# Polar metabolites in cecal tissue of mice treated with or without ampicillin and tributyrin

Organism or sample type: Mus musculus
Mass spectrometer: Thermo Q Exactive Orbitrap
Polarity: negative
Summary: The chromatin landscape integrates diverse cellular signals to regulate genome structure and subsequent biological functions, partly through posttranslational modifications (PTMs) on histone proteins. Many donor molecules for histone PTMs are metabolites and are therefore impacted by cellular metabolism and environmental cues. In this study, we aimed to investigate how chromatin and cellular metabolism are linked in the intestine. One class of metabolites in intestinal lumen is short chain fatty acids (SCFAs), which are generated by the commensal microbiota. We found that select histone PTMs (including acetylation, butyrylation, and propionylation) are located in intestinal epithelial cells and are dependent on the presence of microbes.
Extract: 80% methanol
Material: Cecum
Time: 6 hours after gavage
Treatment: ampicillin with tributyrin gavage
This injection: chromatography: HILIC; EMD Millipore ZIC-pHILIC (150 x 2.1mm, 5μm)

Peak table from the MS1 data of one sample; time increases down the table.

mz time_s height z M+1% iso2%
615.200 441 7.6e4 1 33 -
349.002 442 4.9e5 1 15 5
72.990 442 1.6e5 - - -
295.609 442 1.5e5 - - -
207.051 442 7.6e4 - - -
697.213 443 4.1e5 1 37 11
467.168 443 1.6e5 1 22 6
458.263 443 1.3e5 1 25 -
592.226 443 8.5e4 1 30 -
348.102 444 3.2e5 1 18 -
253.051 444 2.6e5 1 17 5
101.025 444 2.0e5 - - -
206.997 444 7.1e4 - - -
72.993 444 6.5e4 - - -
202.051 444 6.4e4 - - -
93.046 444 5.8e4 - - -
505.172 444 6.4e4 1 28 -
511.173 444 5.8e4 1 42 -
61.009 446 1.5e5 - - -
202.072 446 8.2e4 - - -
163.007 446 5.2e4 - - -
525.271 446 1.7e5 1 31 -
91.030 448 3.7e5 - - -
121.052 448 3.1e5 - - -
227.104 448 3.1e5 1 14 -
133.052 448 2.4e5 - - -
159.068 448 2.1e5 - - -
171.068 448 2.0e5 - - -
131.036 448 1.9e5 - - -
147.068 448 1.8e5 - - -
163.063 448 1.7e5 - - -
150.067 448 1.6e5 - - -
173.083 448 1.3e5 - - -
149.047 448 1.0e5 - - -
144.057 448 1.0e5 - - -
93.009 448 8.8e4 - - -
61.997 448 8.3e4 - - -
172.063 448 8.2e4 - - -
146.072 448 7.6e4 - - -
227.997 448 6.6e4 - - -
213.089 448 6.5e4 - - -
184.062 448 6.2e4 - - -
189.078 448 6.1e4 - - -
191.057 448 6.0e4 - - -
107.038 448 6.0e4 - - -
162.079 448 5.6e4 - - -
161.083 448 5.6e4 - - -
135.031 448 5.4e4 - - -
470.105 448 1.3e5 - - -
581.272 448 1.1e5 2 67 -
471.243 448 7.9e4 1 18 8
784.197 448 5.6e4 1 35 12
288.620 450 3.9e5 2 30 -
111.009 450 3.3e5 - - -
60.977 450 1.6e5 - - -
230.997 450 5.9e4 - - -
578.247 450 5.1e5 1 31 8
558.269 450 7.7e4 2 57 -
675.306 450 5.3e4 2 79 -
61.008 452 1.4e5 - - -
275.104 452 7.1e4 - - -
220.018 452 6.3e4 - - -
468.105 452 1.7e5 - - -
563.162 452 1.1e5 1 24 -
698.811 452 6.5e4 - - -
91.040 453 4.2e5 - - -
603.231 454 8.8e4 1 33 -
634.274 454 6.8e4 1 35 -
59.014 455 3.1e5 - - -
126.031 455 8.7e4 - - -
80.965 455 8.4e4 - - -
61.008 455 8.4e4 - - -
698.310 456 8.1e4 1 38 -
683.094 456 7.9e4 1 32 10
482.255 456 6.2e4 2 59 -
110.976 457 2.3e5 - - -
114.936 457 1.2e5 - - -
311.056 457 1.0e5 1 19 -
166.982 457 5.2e4 - - -
473.109 457 1.5e5 1 25 -
519.115 457 1.1e5 1 24 -
82.041 459 3.8e5 1 4 -
61.008 459 1.3e5 - - -
162.067 459 5.3e4 - - -
738.209 459 3.3e5 1 33 9
459.131 459 5.5e4 1 23 -
66.010 461 1.4e5 - - -
69.009 461 1.1e5 - - -
131.036 461 1.0e5 - - -
93.010 461 7.3e4 - - -
165.990 461 5.4e4 - - -
441.211 461 1.9e5 1 21 9
567.136 461 5.6e4 1 32 -
72.990 463 1.8e5 - - -
431.119 463 1.1e5 1 17 -
79.957 463 1.0e5 - - -
283.061 465 2.8e5 1 19 -
102.056 465 2.6e5 - - -
61.008 465 9.7e4 - - -
193.051 465 7.3e4 - - -
517.157 465 7.8e4 1 26 -
60.977 466 1.6e5 - - -
305.125 466 6.8e4 - - -
181.072 466 5.8e4 - - -
573.274 467 2.0e5 2 64 -
679.263 467 5.1e4 1 36 -
115.040 468 2.6e5 1 7 -
74.007 468 1.0e5 - - -
138.056 468 6.0e4 - - -
596.277 471 3.3e5 2 63 -
615.221 471 1.3e5 1 39 9
561.256 471 9.4e4 1 31 7
605.246 471 9.1e4 1 34 -
215.050 472 1.5e5 - - -
174.077 472 1.5e5 - - -
164.058 472 1.4e5 - - -
72.991 472 1.2e5 - - -
299.047 472 1.1e5 - - -
142.051 472 6.6e4 - - -
574.278 473 5.3e4 - - -
110.976 474 4.9e5 - - -
464.171 474 1.0e5 1 21 -
91.030 476 2.4e5 - - -
60.978 476 1.3e5 - - -
131.037 476 1.0e5 - - -
159.030 476 5.5e4 - - -
675.349 476 6.1e4 - - -
61.009 478 1.6e5 - - -
103.004 478 6.5e4 - - -
451.091 478 6.5e4 1 21 -
328.151 480 8.1e4 - - -
567.278 480 3.7e5 1 26 6
459.119 480 8.3e4 1 21 -
673.333 480 6.3e4 1 32 -
75.009 482 2.4e5 - - -
192.034 482 1.6e5 - - -
296.617 482 1.3e5 2 36 -
59.025 482 1.2e5 - - -
327.024 482 1.1e5 - - -
110.025 482 1.0e5 - - -
250.072 482 5.8e4 - - -
88.988 482 5.6e4 - - -
435.089 482 5.2e4 - - -
494.122 482 1.6e5 - - -
535.183 482 1.5e5 1 27 5
454.151 482 1.0e5 1 19 -
594.243 482 6.1e4 1 26 -
279.039 484 2.0e5 1 12 36
84.951 484 1.9e5 - - -
72.990 484 1.8e5 - - -
306.058 484 1.6e5 - - -
200.057 484 1.2e5 - - -
170.997 484 8.1e4 - - -
103.015 484 7.1e4 - - -
311.050 484 6.4e4 - - -
112.017 484 5.1e4 - - -
487.133 484 4.9e5 1 21 -
495.149 484 1.0e5 1 20 -
123.902 486 6.7e4 - - -
220.028 486 5.4e4 - - -
443.156 486 2.0e5 1 24 5
442.079 486 1.7e5 - - -
481.195 486 1.0e5 - - -
631.298 486 6.4e4 2 58 -
72.993 488 9.2e4 - - -
581.185 488 8.5e4 1 29 -
60.978 490 1.3e5 - - -
245.078 490 1.1e5 - - -
333.028 490 5.7e4 - - -
84.046 491 5.2e4 - - -
475.089 492 1.5e5 1 26 5
109.041 493 4.7e5 - - -
82.041 493 3.7e5 - - -
131.036 493 1.6e5 - - -
345.228 493 1.5e5 - - -
337.114 493 1.3e5 1 14 -
379.101 493 9.3e4 - - -
88.012 493 9.1e4 - - -
69.009 493 8.1e4 - - -
60.978 493 6.2e4 - - -
647.316 494 1.3e5 1 33 -
483.105 494 1.2e5 1 27 -
469.192 494 9.8e4 1 25 -
163.018 497 2.1e5 - - -
217.119 497 8.8e4 - - -
214.974 497 7.2e4 - - -
136.007 497 6.2e4 - - -
261.055 497 5.4e4 - - -
488.157 498 5.0e4 1 27 -
293.052 499 1.1e5 - - -
204.067 499 1.0e5 - - -
778.375 499 1.7e5 1 45 12
537.126 499 5.6e4 1 26 -
136.028 501 3.0e5 - - -
72.993 501 1.2e5 - - -
114.936 501 8.5e4 - - -
203.019 501 7.4e4 - - -
157.013 501 5.3e4 - - -
447.094 501 4.9e5 1 24 4
111.009 503 2.9e5 - - -
614.208 503 7.4e4 1 35 -
193.072 505 2.7e5 - - -
294.993 505 2.1e5 - - -
393.085 505 8.8e4 - - -
393.188 505 6.9e4 - - -
346.119 505 6.2e4 - - -
222.992 505 5.7e4 - - -
222.044 505 5.3e4 - - -
483.237 505 2.1e5 1 23 5
439.089 505 5.3e4 1 26 -
239.077 507 4.8e5 1 9 -
92.026 507 3.9e5 - - -
145.052 507 3.8e5 1 7 -
110.036 507 3.2e5 - - -
91.030 507 2.6e5 - - -
130.041 507 1.9e5 - - -
134.036 507 1.9e5 - - -
148.052 507 1.7e5 - - -
131.036 507 1.6e5 - - -
133.052 507 1.6e5 - - -
157.052 507 1.5e5 - - -
122.036 507 1.2e5 - - -
105.046 507 1.2e5 - - -
186.078 507 1.2e5 - - -
93.009 507 9.7e4 - - -
137.036 507 9.1e4 - - -
146.072 507 8.8e4 - - -
168.067 507 8.7e4 - - -
121.041 507 7.9e4 - - -
144.057 507 7.8e4 - - -
172.063 507 6.9e4 - - -
201.088 507 6.2e4 - - -
293.997 507 5.4e4 - - -
160.052 507 5.1e4 - - -
177.078 507 5.0e4 - - -
457.115 507 7.4e4 1 29 -
701.119 507 6.7e4 1 34 10
296.100 508 1.6e5 - - -
371.098 508 1.6e5 1 22 -
693.132 509 6.7e4 1 32 -
111.009 510 3.3e5 1 8 -
72.991 510 1.6e5 - - -
217.016 510 5.1e4 - - -
662.298 511 6.4e4 2 68 -
56.996 512 5.6e4 - - -
669.307 513 2.9e5 2 71 -
651.158 513 2.9e5 1 32 9
646.304 514 1.6e5 2 65 -
166.054 516 4.1e5 1 8 -
190.051 516 1.6e5 - - -
72.990 516 1.5e5 - - -
497.240 516 1.2e5 1 31 -
133.052 518 1.2e5 - - -
179.035 518 1.1e5 - - -
670.310 518 8.8e4 - - -
60.979 520 1.1e5 - - -
593.152 522 6.2e4 1 28 -
72.993 524 1.2e5 - - -
469.192 526 7.6e4 1 29 -
513.182 526 6.6e4 1 27 -
68.014 527 2.0e5 - - -
66.010 527 1.5e5 - - -
69.009 527 8.1e4 - - -
184.062 527 6.9e4 - - -
93.009 527 6.1e4 - - -
272.089 527 6.0e4 - - -
61.008 527 5.7e4 - - -
537.199 528 8.6e4 1 31 -
296.617 529 2.5e5 2 36 -
102.056 529 2.3e5 - - -
65.998 529 1.8e5 - - -
60.977 529 1.5e5 - - -
84.009 529 1.1e5 - - -
226.083 529 8.9e4 - - -
168.034 529 7.9e4 - - -
156.067 529 7.4e4 - - -
110.036 531 2.5e5 - - -
228.055 531 7.9e4 - - -
655.806 532 5.4e4 - - -
93.010 533 6.5e4 - - -
96.057 533 6.1e4 - - -
61.009 535 1.4e5 - - -
131.036 537 1.4e5 - - -
108.020 537 1.2e5 - - -
132.057 539 5.0e5 - - -
82.041 539 3.9e5 - - -
188.056 539 3.9e5 - - -
110.036 539 3.2e5 - - -
121.052 539 2.5e5 - - -
91.030 539 2.1e5 - - -
136.052 539 1.8e5 - - -
133.052 539 1.5e5 - - -
163.062 539 1.5e5 - - -
72.993 539 1.5e5 - - -
159.068 539 1.3e5 - - -
118.041 539 1.3e5 - - -
171.068 539 1.3e5 - - -
173.083 539 9.2e4 - - -
175.062 539 8.0e4 - - -
81.046 539 7.5e4 - - -
162.067 539 7.5e4 - - -
134.072 539 7.4e4 - - -
198.079 539 7.0e4 - - -
144.057 539 6.8e4 - - -
189.078 539 6.6e4 - - -
177.078 539 6.4e4 - - -
84.020 539 5.7e4 - - -
211.061 539 5.7e4 - - -
147.045 539 5.5e4 - - -
97.041 539 5.5e4 - - -
111.009 541 3.4e5 1 7 -
194.997 541 7.5e4 - - -
607.131 541 2.7e5 1 32 7
456.182 541 8.4e4 1 27 -
99.009 543 4.0e5 - - -
57.034 543 2.5e5 - - -
252.088 543 1.7e5 1 17 -
215.067 543 1.0e5 - - -
193.024 543 5.9e4 - - -
505.100 543 2.8e5 1 27 6
60.978 545 1.3e5 - - -
560.266 545 8.5e4 - - -
602.313 545 5.8e4 1 29 -
111.009 546 3.5e5 - - -
163.040 546 1.5e5 - - -
221.030 546 1.3e5 - - -
149.045 548 1.9e5 - - -
61.008 548 1.4e5 - - -
173.096 548 7.7e4 - - -
72.992 548 7.7e4 - - -
338.088 548 6.0e4 - - -
537.264 549 6.9e4 2 59 -
117.019 550 4.6e5 - - -
128.010 550 4.0e5 - - -
144.103 550 3.7e5 - - -
147.045 550 2.7e5 - - -
192.023 550 2.3e5 - - -
170.021 550 1.9e5 - - -
188.093 550 1.9e5 - - -
169.098 550 1.7e5 - - -
91.030 550 1.4e5 - - -
218.067 550 1.0e5 - - -
144.030 550 9.9e4 - - -
175.025 550 9.1e4 - - -
187.109 550 8.8e4 - - -
100.004 550 8.0e4 - - -
202.109 550 6.9e4 - - -
510.156 551 5.3e4 1 30 -
72.993 552 1.1e5 - - -
113.024 552 1.0e5 - - -
133.052 552 8.8e4 - - -
131.037 552 7.7e4 - - -
162.077 554 2.7e5 1 8 -
535.183 554 8.7e4 - - -
102.056 556 2.7e5 - - -
116.072 556 1.6e5 - - -
61.009 556 1.3e5 - - -
178.072 556 6.4e4 - - -
392.120 556 5.8e4 - - -
515.681 556 1.7e5 2 42 -
190.036 558 1.8e5 - - -
159.030 558 1.3e5 - - -
195.051 558 8.4e4 - - -
123.902 558 8.2e4 - - -
201.088 558 7.2e4 - - -
225.088 558 7.0e4 - - -
103.999 558 6.8e4 - - -
514.674 558 3.1e5 2 47 -
236.114 560 1.6e5 - - -
190.109 560 9.9e4 - - -
142.051 560 7.5e4 - - -
79.957 560 5.8e4 - - -
146.082 560 5.1e4 - - -
61.008 562 1.1e5 - - -
309.113 562 8.2e4 - - -
226.996 562 7.5e4 - - -
513.666 562 1.7e5 2 45 -
495.224 562 1.0e5 1 29 -
525.666 562 7.3e4 2 50 -
281.099 563 3.1e5 - - -
131.084 563 8.3e4 - - -
224.056 563 6.5e4 - - -
797.358 564 9.5e4 1 42 17
91.030 565 1.3e5 - - -
131.036 565 6.8e4 - - -
298.116 565 6.0e4 - - -
501.666 566 3.4e5 2 45 -
711.321 566 1.0e5 1 39 13
739.353 566 1.0e5 1 37 14
60.977 567 1.3e5 - - -
148.007 567 9.3e4 - - -
206.046 567 6.3e4 - - -
189.004 567 5.0e4 - - -
491.267 568 1.7e5 1 30 5
575.774 568 1.7e5 - - -
500.658 568 9.7e4 2 39 -
297.614 569 2.3e5 - - -
126.905 569 2.0e5 - - -
358.045 569 7.4e4 - - -
235.515 569 6.3e4 - - -
